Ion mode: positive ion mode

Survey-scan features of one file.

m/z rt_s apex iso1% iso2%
112.520 865 3.0e1 - -
540.538 865 7.1e0 - -
562.540 865 6.1e0 - -
313.278 866 4.3e1 - -
111.969 866 9.4e0 - -
291.894 866 9.1e0 - -
422.393 866 1.1e1 - -
604.547 866 9.5e0 - -
594.583 866 7.1e0 - -
482.479 866 6.2e0 - -
302.982 867 1.4e1 - -
618.588 867 1.0e1 - -
158.969 867 1.9e1 - -
138.984 867 1.1e1 - -
596.600 867 1.1e1 - -
449.263 867 9.0e0 - -
453.786 867 8.1e0 - -
510.523 867 6.1e0 - -
117.963 868 1.2e1 - -
263.890 868 4.9e0 - -
145.958 868 2.7e1 - -
115.963 868 2.6e1 - -
448.273 869 1.2e1 - -
578.561 869 1.3e1 - -
156.992 869 8.1e0 - -
110.022 870 2.3e1 - -
567.585 870 6.1e0 - -
149.024 871 9.1e0 - -
588.542 871 6.1e0 - -
239.244 871 3.0e0 - -
468.294 871 3.1e0 - -
635.641 872 4.1e0 - -
539.207 872 2.1e1 - -
541.196 872 1.9e1 - -
606.587 872 1.3e1 - -
538.554 872 1.3e1 - -
520.484 872 7.1e0 - -
115.968 873 2.8e1 - -
114.014 873 1.2e1 - -
575.418 873 7.1e0 - -
